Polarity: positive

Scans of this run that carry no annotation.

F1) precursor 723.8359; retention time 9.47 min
87.045   27 / 99.081   19 / 101.097   22 / 115.075   36 / 117.090   57 / 175.133   71 / 233.173   19 / 257.832   17 / 369.247   24 / 395.250   18 / 424.271   21 / 431.283   25 / 447.300   39 / 463.280   18 / 475.307   23 / 540.854   18 / 619.393   17 / 663.450   18 / 666.774   17 / 667.459   56 / 667.782   17 / 668.455   18 / 682.456   20 / 720.480   25 / 720.813   56 / 721.149   100 / 721.484   85 / 721.814   18

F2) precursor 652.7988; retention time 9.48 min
99.080   14 / 101.095   8 / 108.086   26 / 115.074   20 / 117.090   32 / 137.106   20 / 166.129   13 / 175.133   23 / 185.114   9 / 186.125   15 / 195.149   18 / 206.139   8 / 215.148   18 / 233.177   23 / 272.184   7 / 273.189   15 / 291.219   9 / 293.213   7 / 389.254   7 / 447.300   9 / 448.302   7 / 505.337   10 / 563.378   7 / 648.779   19 / 649.109   100 / 649.442   61 / 649.776   16 / 650.113   7

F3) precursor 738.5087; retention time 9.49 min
99.081   16 / 117.091   40 / 175.131   18 / 195.147   11 / 233.177   20 / 267.841   11 / 291.218   11 / 302.213   12 / 359.224   11 / 381.239   11 / 389.248   11 / 391.225   11 / 417.766   11 / 453.295   15 / 497.320   10 / 504.324   10 / 505.337   13 / 526.335   11 / 533.341   11 / 680.465   11 / 682.132   70 / 682.463   100 / 682.798   46 / 683.139   21 / 683.465   16 / 735.499   18 / 735.813   44 / 736.828   13

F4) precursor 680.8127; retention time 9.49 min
81.031   68 / 87.045   50 / 99.080   83 / 108.086   100 / 115.075   44 / 117.092   74 / 157.122   37 / 166.128   61 / 175.133   92 / 215.146   79 / 233.178   40 / 243.157   44 / 244.167   46 / 291.222   47 / 305.868   39 / 371.237   36 / 389.246   41 / 402.260   33 / 447.293   73 / 505.333   70 / 563.370   35 / 603.411   32 / 621.412   53 / 662.440   35 / 677.447   40 / 677.796   40 / 678.122   53 / 678.690   48

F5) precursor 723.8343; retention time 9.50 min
99.079   29 / 117.092   79 / 159.136   29 / 175.133   59 / 233.174   47 / 247.834   42 / 252.161   29 / 281.852   30 / 359.224   27 / 361.223   22 / 402.262   26 / 417.250   29 / 424.280   24 / 463.284   24 / 489.328   26 / 503.318   27 / 505.338   31 / 511.345   32 / 666.784   22 / 667.454   100 / 667.787   100 / 668.121   80 / 668.461   34 / 720.482   29 / 720.815   34 / 721.148   60 / 721.475   64 / 721.808   26

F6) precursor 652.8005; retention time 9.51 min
81.031   42 / 87.049   23 / 99.082   54 / 101.096   36 / 108.086   100 / 115.076   27 / 117.092   77 / 137.106   56 / 166.129   31 / 175.132   79 / 186.125   23 / 195.150   33 / 195.803   36 / 196.137   23 / 215.149   50 / 224.168   20 / 233.172   46 / 253.845   29 / 273.187   34 / 302.209   22 / 331.223   25 / 389.252   31 / 447.290   21 / 505.330   30 / 563.374   35 / 648.774   38 / 649.113   93 / 649.441   55

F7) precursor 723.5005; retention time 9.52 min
115.077   16 / 117.092   37 / 118.094   16 / 157.122   24 / 175.132   46 / 177.119   16 / 233.177   26 / 273.182   19 / 281.850   15 / 291.219   18 / 389.257   17 / 409.271   16 / 438.284   17 / 446.278   16 / 475.296   18 / 540.356   20 / 666.776   28 / 667.121   17 / 667.450   86 / 667.794   100 / 668.123   44 / 668.461   42 / 720.013   24 / 720.495   20 / 720.818   35 / 721.154   42 / 721.482   43 / 721.812   32

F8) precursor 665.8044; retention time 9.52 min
87.043   31 / 99.080   52 / 108.086   80 / 115.076   53 / 117.092   82 / 137.107   53 / 157.123   35 / 166.126   44 / 175.132   49 / 186.123   56 / 195.147   31 / 195.804   33 / 215.144   41 / 233.173   67 / 244.168   31 / 247.833   36 / 273.184   52 / 438.292   29 / 447.294   62 / 505.335   41 / 563.371   65 / 607.391   30 / 621.412   42 / 662.468   31 / 662.781   81 / 663.118   100 / 663.455   62 / 663.782   60

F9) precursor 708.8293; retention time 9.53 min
99.081   28 / 115.077   34 / 117.090   40 / 157.125   29 / 175.134   22 / 233.171   19 / 267.175   27 / 273.192   21 / 281.851   22 / 291.215   24 / 331.209   19 / 373.240   21 / 389.254   19 / 409.276   17 / 447.292   18 / 467.307   28 / 487.322   17 / 496.821   15 / 505.337   22 / 518.341   15 / 531.348   18 / 682.460   21 / 700.454   15 / 705.496   23 / 706.136   66 / 706.470   98 / 706.807   100 / 707.150   25

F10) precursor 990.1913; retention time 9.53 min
117.092   1 / 137.111   1 / 175.124   1 / 320.245   1 / 448.287   1 / 490.150   1 / 505.340   2 / 561.367   1 / 707.806   1 / 735.484   1 / 737.509   2 / 738.490   1 / 756.557   1 / 760.182   1 / 795.540   1 / 853.587   1 / 854.583   1 / 929.556   1 / 930.946   1 / 961.665   1 / 986.197   1 / 986.673   1 / 987.218   3 / 987.656   2 / 987.977   1 / 988.206   1 / 988.679   17 / 990.186   100

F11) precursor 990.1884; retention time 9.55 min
87.043   2 / 117.091   3 / 175.133   1 / 186.123   1 / 355.240   1 / 388.248   1 / 505.336   1 / 526.344   1 / 561.363   1 / 563.379   1 / 564.367   1 / 621.424   1 / 692.461   1 / 739.532   1 / 795.539   2 / 796.531   1 / 848.478   1 / 853.589   1 / 862.457   1 / 880.893   1 / 895.609   1 / 986.712   1 / 987.208   3 / 987.483   1 / 987.707   5 / 988.204   2 / 988.681   15 / 990.186   100

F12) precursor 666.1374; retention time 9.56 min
81.034   29 / 87.045   31 / 108.087   60 / 115.075   52 / 117.091   100 / 157.121   34 / 166.126   50 / 175.135   32 / 186.120   35 / 233.173   61 / 244.166   38 / 247.825   40 / 267.176   31 / 273.187   48 / 286.857   51 / 291.222   31 / 302.206   33 / 375.237   33 / 389.252   69 / 438.287   31 / 447.292   60 / 505.335   54 / 525.852   36 / 563.372   47 / 621.421   49 / 662.780   39 / 663.115   36 / 663.445   79

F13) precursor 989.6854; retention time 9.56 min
99.085   1 / 117.091   1 / 175.133   1 / 213.107   1 / 223.143   1 / 273.189   1 / 331.205   1 / 418.810   1 / 447.291   1 / 505.050   1 / 505.341   1 / 561.360   1 / 563.379   1 / 563.414   1 / 678.461   1 / 679.455   2 / 719.495   1 / 795.539   2 / 796.554   1 / 809.524   1 / 853.584   1 / 911.632   2 / 969.666   1 / 982.874   1 / 986.697   1 / 987.208   2 / 987.730   3 / 989.682   100

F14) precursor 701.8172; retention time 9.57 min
81.031   4 / 99.081   8 / 101.097   6 / 108.087   10 / 117.092   14 / 137.107   4 / 157.125   6 / 166.127   9 / 175.132   6 / 186.125   6 / 195.151   4 / 201.150   2 / 215.147   3 / 233.174   6 / 244.167   4 / 291.213   3 / 349.220   3 / 371.236   3 / 447.292   3 / 505.337   3 / 648.437   3 / 682.455   3 / 697.805   3 / 698.142   5 / 698.471   4 / 699.818   4 / 700.156   8 / 701.811   100

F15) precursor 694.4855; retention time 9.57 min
81.032   15 / 99.078   23 / 115.078   15 / 117.091   51 / 175.133   38 / 186.124   13 / 233.172   14 / 243.158   21 / 247.827   17 / 379.238   16 / 387.232   14 / 389.248   14 / 409.265   15 / 437.265   16 / 445.276   14 / 447.290   15 / 489.321   23 / 503.320   16 / 518.342   22 / 546.366   13 / 563.380   13 / 603.414   13 / 668.120   13 / 679.450   17 / 691.459   90 / 691.791   100 / 692.122   37 / 692.467   26

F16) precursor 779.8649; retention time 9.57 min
115.072   5 / 117.092   4 / 166.131   4 / 175.129   4 / 195.151   4 / 215.139   5 / 379.921   4 / 389.241   3 / 413.171   3 / 564.382   4 / 661.779   3 / 667.798   4 / 682.106   4 / 725.475   7 / 726.490   3 / 730.829   4 / 731.162   5 / 760.178   5 / 773.154   3 / 774.462   3 / 775.523   5 / 775.857   18 / 777.765   3 / 777.881   5 / 778.205   8 / 779.860   100

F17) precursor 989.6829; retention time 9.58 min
115.077   1 / 175.135   1 / 233.168   1 / 264.186   1 / 267.145   1 / 292.149   1 / 371.237   1 / 387.230   1 / 505.340   1 / 561.377   1 / 563.376   1 / 621.406   1 / 682.469   1 / 721.105   1 / 745.505   1 / 795.545   1 / 796.553   1 / 799.214   1 / 852.587   1 / 853.588   1 / 873.631   1 / 936.284   1 / 969.665   1 / 982.261   1 / 986.705   1 / 987.190   1 / 987.709   3 / 989.686   100

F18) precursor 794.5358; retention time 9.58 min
99.080   3 / 115.075   6 / 117.093   4 / 157.124   4 / 175.130   6 / 179.114   4 / 233.171   5 / 241.145   3 / 244.162   4 / 409.271   3 / 539.903   3 / 619.404   3 / 667.454   4 / 692.129   3 / 736.164   6 / 741.157   4 / 745.513   3 / 745.835   6 / 754.017   3 / 767.498   3 / 790.531   10 / 790.861   5 / 791.191   4 / 791.548   4 / 792.506   3 / 792.562   14 / 792.890   14 / 794.533   100

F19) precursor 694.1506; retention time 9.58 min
81.031   27 / 99.079   35 / 101.097   20 / 115.074   34 / 117.090   62 / 157.121   21 / 159.134   26 / 175.133   60 / 215.157   22 / 233.173   50 / 243.157   30 / 244.163   35 / 267.182   24 / 291.216   30 / 301.200   16 / 302.205   18 / 389.258   17 / 409.267   40 / 431.275   19 / 437.280   15 / 563.375   21 / 667.788   32 / 668.131   21 / 679.451   21 / 691.463   100 / 691.796   50 / 692.126   72 / 692.470   19

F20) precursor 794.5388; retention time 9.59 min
101.097   3 / 115.079   3 / 117.090   3 / 166.128   4 / 205.071   3 / 325.880   3 / 342.765   4 / 431.280   4 / 456.968   3 / 505.316   4 / 569.394   3 / 667.426   3 / 667.807   4 / 695.454   3 / 702.115   4 / 735.818   3 / 736.511   3 / 740.159   4 / 740.487   7 / 745.496   5 / 775.522   3 / 790.867   4 / 791.042   3 / 791.197   3 / 792.054   3 / 792.550   14 / 792.892   9 / 794.534   100

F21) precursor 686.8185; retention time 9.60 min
81.032   6 / 87.040   6 / 115.072   8 / 117.091   12 / 137.106   8 / 150.095   7 / 166.128   12 / 175.130   10 / 196.138   7 / 206.141   6 / 233.181   12 / 264.186   6 / 371.241   7 / 389.248   11 / 447.300   10 / 505.332   6 / 563.373   9 / 622.429   7 / 668.120   9 / 677.445   8 / 679.463   7 / 682.459   7 / 682.798   39 / 683.132   100 / 683.471   62 / 683.806   19 / 684.138   8 / 684.475   12

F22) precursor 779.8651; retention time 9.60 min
81.032   2 / 115.076   2 / 117.091   4 / 175.131   5 / 203.167   2 / 267.174   2 / 291.177   2 / 342.215   2 / 435.267   2 / 552.393   3 / 587.405   2 / 667.446   5 / 723.474   3 / 730.833   3 / 731.164   4 / 775.866   5 / 776.209   5 / 776.549   6 / 776.856   5 / 777.534   2 / 777.867   5 / 778.203   8 / 779.861   100

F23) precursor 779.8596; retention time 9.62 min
117.092   3 / 259.171   2 / 380.240   2 / 447.297   2 / 456.313   2 / 520.332   2 / 547.349   2 / 563.371   2 / 667.450   2 / 716.477   2 / 719.479   2 / 721.148   2 / 725.479   2 / 725.813   2 / 730.827   2 / 735.490   2 / 744.802   2 / 775.516   2 / 775.867   3 / 776.182   2 / 776.552   3 / 776.779   2 / 776.866   3 / 777.043   2 / 777.540   3 / 777.876   4 / 778.201   4 / 779.861   100

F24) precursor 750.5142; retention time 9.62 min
81.032   13 / 99.079   6 / 101.082   8 / 117.091   13 / 157.105   7 / 166.129   9 / 175.135   10 / 197.129   6 / 233.175   6 / 243.170   6 / 302.207   6 / 433.276   7 / 505.357   7 / 518.841   10 / 549.365   8 / 606.896   6 / 621.433   7 / 709.485   6 / 730.816   9 / 731.166   6 / 731.495   12 / 746.160   13 / 746.499   44 / 746.828   20 / 747.170   13 / 748.519   17 / 748.860   13 / 750.513   100

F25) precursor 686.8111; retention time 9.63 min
87.044   6 / 99.081   10 / 101.095   8 / 108.085   10 / 115.076   12 / 117.090   32 / 137.104   8 / 159.122   7 / 166.128   6 / 175.134   17 / 188.141   6 / 195.151   9 / 195.806   7 / 215.151   8 / 233.176   16 / 244.164   8 / 295.201   7 / 447.289   7 / 505.337   10 / 563.378   8 / 667.456   13 / 667.787   19 / 682.799   24 / 683.130   82 / 683.468   59 / 683.798   9 / 684.491   6 / 686.803   100

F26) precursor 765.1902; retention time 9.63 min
101.095   3 / 117.093   3 / 137.107   4 / 157.119   2 / 166.132   2 / 175.137   3 / 215.138   2 / 233.177   3 / 291.213   3 / 319.230   2 / 439.303   3 / 540.836   2 / 547.350   2 / 661.452   3 / 679.453   3 / 705.936   2 / 716.146   4 / 729.889   2 / 761.174   5 / 761.532   4 / 761.844   3 / 762.217   2 / 762.521   3 / 762.777   3 / 763.007   2 / 763.199   5 / 763.533   6 / 765.183   100

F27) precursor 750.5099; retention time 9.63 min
99.077   6 / 117.092   11 / 166.129   6 / 175.130   7 / 186.108   4 / 215.141   5 / 233.174   9 / 302.203   4 / 361.218   5 / 403.254   4 / 488.357   4 / 651.439   5 / 667.801   4 / 679.470   4 / 697.152   5 / 701.478   7 / 701.815   4 / 730.824   8 / 731.826   4 / 743.187   4 / 746.146   4 / 746.509   28 / 746.845   16 / 747.017   5 / 747.182   6 / 747.522   6 / 748.529   7 / 750.508   100

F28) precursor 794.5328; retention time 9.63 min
87.046   2 / 116.077   2 / 117.087   4 / 157.120   3 / 175.136   4 / 234.831   2 / 321.882   3 / 349.260   4 / 353.238   3 / 424.771   2 / 561.342   3 / 591.418   2 / 663.618   3 / 679.466   4 / 725.485   3 / 735.498   3 / 735.818   4 / 739.492   3 / 740.153   3 / 740.812   4 / 779.324   3 / 790.547   3 / 791.074   3 / 791.172   3 / 791.541   5 / 792.556   13 / 792.867   8 / 794.536   100

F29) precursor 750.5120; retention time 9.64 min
87.044   5 / 101.097   5 / 115.075   4 / 117.092   8 / 157.125   3 / 166.125   5 / 175.134   4 / 195.150   3 / 233.178   4 / 257.833   3 / 291.220   3 / 416.774   3 / 489.326   3 / 692.132   3 / 701.483   4 / 702.144   4 / 731.162   6 / 737.506   3 / 746.167   7 / 746.503   11 / 746.844   14 / 747.181   5 / 747.512   5 / 747.563   3 / 748.150   3 / 748.515   5 / 748.858   5 / 750.506   100

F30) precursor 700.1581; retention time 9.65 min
87.043   24 / 99.079   36 / 108.086   26 / 115.071   31 / 117.089   55 / 137.105   24 / 157.124   21 / 166.128   55 / 175.133   44 / 195.149   27 / 206.140   22 / 233.175   22 / 255.155   21 / 273.187   21 / 447.290   34 / 503.314   26 / 505.337   30 / 549.356   20 / 621.415   27 / 679.459   31 / 694.485   23 / 696.471   23 / 696.804   84 / 697.137   66 / 697.490   100 / 697.810   28 / 697.994   51 / 698.487   21

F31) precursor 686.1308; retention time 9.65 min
99.079   5 / 101.098   5 / 108.087   8 / 115.074   9 / 117.091   17 / 137.110   5 / 159.120   8 / 175.132   10 / 186.125   7 / 195.802   5 / 244.165   9 / 273.187   7 / 305.871   6 / 331.224   7 / 447.293   7 / 505.339   6 / 621.427   5 / 667.453   6 / 667.792   7 / 679.461   9 / 682.131   23 / 682.462   100 / 682.701   5 / 682.798   77 / 683.129   42 / 683.469   19 / 683.795   10 / 686.129   74

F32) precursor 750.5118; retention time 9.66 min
81.031   5 / 99.079   6 / 101.098   3 / 108.086   3 / 117.093   8 / 137.105   3 / 157.124   3 / 159.138   3 / 175.134   4 / 305.870   2 / 447.297   2 / 545.376   2 / 687.133   2 / 696.467   2 / 697.145   2 / 701.462   3 / 702.154   2 / 731.832   2 / 745.486   3 / 746.515   8 / 746.843   7 / 746.989   2 / 747.194   3 / 747.527   4 / 748.181   3 / 748.521   7 / 748.853   5 / 750.511   100

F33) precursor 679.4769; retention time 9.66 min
99.081   37 / 108.085   24 / 115.077   31 / 117.092   48 / 175.132   28 / 185.115   26 / 186.120   28 / 215.147   27 / 233.173   23 / 247.831   45 / 305.867   28 / 306.204   23 / 380.251   28 / 389.253   33 / 408.266   23 / 409.261   23 / 437.281   38 / 437.779   24 / 447.295   21 / 467.310   45 / 495.321   26 / 525.349   21 / 563.373   23 / 621.419   29 / 676.788   100 / 677.123   87 / 677.453   76 / 677.786   38

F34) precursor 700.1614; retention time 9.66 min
81.031   66 / 87.043   38 / 99.079   30 / 101.094   34 / 108.086   92 / 115.074   37 / 117.089   94 / 130.099   25 / 137.106   43 / 157.122   39 / 166.129   59 / 175.133   32 / 215.151   25 / 233.174   37 / 247.831   45 / 419.259   32 / 447.310   26 / 505.337   41 / 621.435   30 / 622.423   27 / 679.468   41 / 696.456   33 / 696.807   47 / 696.979   41 / 697.143   100 / 697.499   85 / 697.993   51 / 700.164   58

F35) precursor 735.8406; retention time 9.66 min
81.032   10 / 87.043   8 / 99.083   10 / 115.074   7 / 157.116   8 / 175.133   16 / 215.145   9 / 267.184   8 / 351.213   9 / 381.239   7 / 389.243   12 / 409.267   7 / 410.253   7 / 447.286   7 / 505.324   10 / 569.384   12 / 619.405   7 / 682.136   8 / 716.163   10 / 716.486   11 / 716.802   7 / 731.824   35 / 732.166   72 / 732.497   23 / 732.819   11 / 733.009   8 / 733.512   16 / 735.834   100

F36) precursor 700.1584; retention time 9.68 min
99.079   36 / 108.087   77 / 115.075   62 / 117.091   51 / 157.124   68 / 159.140   41 / 166.124   29 / 175.131   63 / 195.802   36 / 215.143   55 / 244.166   30 / 267.181   45 / 273.189   32 / 301.202   32 / 371.237   32 / 389.252   38 / 447.296   50 / 563.378   65 / 621.408   36 / 665.453   36 / 696.481   38 / 696.696   30 / 696.802   68 / 696.964   38 / 697.138   70 / 697.490   91 / 698.004   100 / 700.158   58

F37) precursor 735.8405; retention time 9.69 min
87.045   5 / 108.088   6 / 115.077   5 / 117.089   15 / 130.095   5 / 166.126   4 / 175.130   8 / 233.174   5 / 267.179   5 / 273.184   5 / 339.218   5 / 375.237   4 / 422.276   5 / 447.288   6 / 547.869   4 / 555.367   4 / 682.465   5 / 686.825   4 / 687.132   8 / 716.138   7 / 716.493   5 / 723.480   4 / 731.833   13 / 732.166   18 / 732.491   14 / 733.837   5 / 734.157   5 / 735.836   100

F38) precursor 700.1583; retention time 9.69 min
99.078   53 / 108.086   30 / 117.091   100 / 175.132   69 / 186.123   37 / 206.139   35 / 215.158   39 / 233.177   67 / 244.165   31 / 255.156   35 / 302.713   31 / 447.295   38 / 460.305   26 / 554.372   27 / 603.414   33 / 621.422   55 / 696.466   52 / 696.708   33 / 696.803   94 / 696.964   32 / 697.142   90 / 697.201   38 / 697.494   91 / 697.807   26 / 697.998   94 / 698.134   26 / 698.498   41 / 700.155   39

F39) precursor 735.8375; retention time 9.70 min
89.060   4 / 99.081   6 / 101.094   5 / 108.087   5 / 117.091   5 / 133.087   3 / 175.133   8 / 233.171   3 / 293.211   3 / 389.254   5 / 563.378   3 / 569.396   3 / 621.407   4 / 686.788   3 / 687.459   3 / 716.172   4 / 716.825   4 / 731.505   4 / 731.837   9 / 732.156   8 / 732.508   5 / 732.837   3 / 733.012   4 / 733.496   8 / 733.828   2 / 733.985   3 / 734.174   4 / 735.835   100

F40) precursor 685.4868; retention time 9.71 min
99.080   41 / 101.095   20 / 108.087   53 / 115.077   35 / 117.091   68 / 166.130   25 / 175.132   59 / 186.127   35 / 195.150   19 / 195.806   19 / 208.135   21 / 215.155   24 / 233.176   58 / 325.216   21 / 389.251   25 / 447.295   36 / 496.332   18 / 505.329   21 / 563.382   35 / 621.420   28 / 665.446   19 / 679.465   30 / 682.130   51 / 682.196   45 / 682.465   93 / 682.799   100 / 683.138   48 / 683.471   20

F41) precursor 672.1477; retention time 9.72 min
87.049   13 / 99.082   20 / 101.097   8 / 108.088   26 / 115.077   12 / 117.090   32 / 137.106   24 / 157.121   12 / 166.131   8 / 175.133   24 / 195.150   14 / 215.148   8 / 234.831   7 / 247.828   7 / 254.187   9 / 259.848   8 / 387.237   8 / 447.290   13 / 448.291   8 / 505.334   13 / 619.399   10 / 621.417   10 / 667.791   7 / 668.126   27 / 668.460   100 / 668.796   55 / 668.981   8 / 669.458   9

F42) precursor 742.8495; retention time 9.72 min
101.094   26 / 117.089   20 / 175.132   28 / 186.124   20 / 233.174   18 / 273.175   17 / 291.215   21 / 388.245   15 / 417.267   15 / 474.799   15 / 475.808   17 / 517.820   16 / 591.386   19 / 665.463   16 / 679.451   17 / 686.121   31 / 686.453   29 / 686.804   56 / 687.139   100 / 687.471   57 / 687.803   29 / 735.487   18 / 739.496   25 / 740.157   29 / 740.499   55 / 740.835   36 / 741.004   16 / 741.163   53

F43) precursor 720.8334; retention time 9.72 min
101.099   5 / 157.129   5 / 175.134   7 / 196.140   5 / 273.187   7 / 375.249   5 / 447.297   8 / 505.340   7 / 506.330   7 / 563.377   6 / 582.388   5 / 667.450   27 / 667.787   11 / 677.460   6 / 701.464   11 / 701.813   7 / 713.836   5 / 716.476   12 / 716.825   61 / 717.154   100 / 717.489   42 / 717.828   9 / 718.153   5 / 718.215   6 / 718.474   7 / 718.720   6 / 718.992   9 / 719.182   7

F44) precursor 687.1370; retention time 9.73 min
99.079   2 / 101.097   1 / 108.086   2 / 115.074   1 / 117.091   3 / 137.109   1 / 157.122   2 / 166.129   2 / 175.132   2 / 186.125   2 / 215.148   2 / 233.178   2 / 244.167   1 / 267.176   2 / 273.186   1 / 364.247   1 / 389.258   1 / 447.289   1 / 467.311   1 / 505.335   2 / 563.376   2 / 583.399   1 / 679.464   3 / 683.468   1 / 684.816   1 / 685.147   1 / 685.469   2 / 687.136   100

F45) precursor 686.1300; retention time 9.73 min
87.043   7 / 99.079   7 / 108.085   20 / 115.076   5 / 117.090   14 / 137.108   6 / 166.126   6 / 175.134   14 / 188.140   5 / 233.174   10 / 247.826   6 / 305.867   5 / 389.256   7 / 438.282   6 / 445.274   7 / 447.289   7 / 491.305   5 / 503.320   6 / 505.327   8 / 563.384   5 / 621.406   5 / 679.457   10 / 682.193   9 / 682.475   8 / 682.805   12 / 683.139   12 / 686.128   100

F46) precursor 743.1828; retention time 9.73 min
81.029   20 / 117.092   16 / 175.132   20 / 301.194   11 / 409.269   9 / 417.762   9 / 419.263   13 / 438.288   12 / 447.297   10 / 505.330   13 / 525.357   12 / 563.382   10 / 583.387   9 / 686.132   13 / 686.456   18 / 686.801   82 / 687.141   100 / 687.477   41 / 687.796   28 / 689.033   9 / 701.499   11 / 714.487   10 / 720.513   11 / 737.515   15 / 739.483   11 / 740.156   20 / 740.512   30 / 741.484   26

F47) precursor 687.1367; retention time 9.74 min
81.031   2 / 87.044   1 / 99.081   2 / 108.084   2 / 115.075   1 / 117.092   2 / 137.106   2 / 157.121   1 / 166.129   1 / 175.133   2 / 186.124   1 / 195.149   2 / 215.146   2 / 233.174   2 / 247.829   1 / 273.188   1 / 305.872   2 / 331.212   1 / 389.250   1 / 447.295   1 / 467.312   1 / 505.332   1 / 563.379   1 / 621.414   1 / 679.461   2 / 685.155   1 / 685.469   2 / 687.136   100

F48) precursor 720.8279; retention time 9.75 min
87.046   7 / 97.069   6 / 101.095   12 / 108.089   11 / 157.122   5 / 206.143   5 / 215.141   5 / 233.177   5 / 253.842   5 / 291.858   6 / 347.254   6 / 447.290   7 / 667.784   8 / 701.497   10 / 701.812   12 / 702.476   7 / 716.484   7 / 716.823   24 / 717.155   76 / 717.490   38 / 717.830   12 / 718.188   6 / 718.506   9 / 718.822   6 / 718.988   13 / 719.169   7 / 719.209   6 / 720.825   100

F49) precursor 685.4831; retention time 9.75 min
81.031   35 / 99.083   51 / 101.078   35 / 108.085   64 / 117.090   84 / 137.108   48 / 157.120   40 / 166.130   73 / 175.131   39 / 233.170   36 / 267.178   36 / 273.168   45 / 302.208   33 / 325.216   64 / 389.249   52 / 437.279   39 / 447.291   56 / 467.305   55 / 496.836   50 / 505.333   59 / 563.377   49 / 621.416   38 / 667.453   34 / 679.450   59 / 682.131   79 / 682.463   100 / 682.795   77 / 683.138   75

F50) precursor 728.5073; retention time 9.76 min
99.079   18 / 101.098   16 / 115.076   16 / 117.091   41 / 175.131   27 / 233.169   21 / 286.856   16 / 315.874   23 / 379.240   16 / 380.248   15 / 389.246   27 / 409.263   23 / 438.287   15 / 489.829   18 / 511.841   17 / 540.363   23 / 569.377   32 / 612.406   16 / 679.452   16 / 687.136   18 / 702.481   15 / 723.472   16 / 725.487   69 / 725.821   100 / 726.145   35 / 726.490   29 / 726.522   27 / 726.823   33

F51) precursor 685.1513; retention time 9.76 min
115.075   35 / 117.092   45 / 137.107   54 / 175.135   34 / 195.148   35 / 206.139   33 / 215.151   57 / 233.174   48 / 273.191   46 / 331.209   46 / 351.226   35 / 389.247   46 / 429.286   33 / 438.784   34 / 447.294   38 / 496.330   36 / 503.319   31 / 505.331   32 / 554.372   36 / 619.404   33 / 621.422   38 / 622.432   40 / 679.468   62 / 680.479   46 / 681.946   38 / 682.133   68 / 682.461   100 / 682.799   99
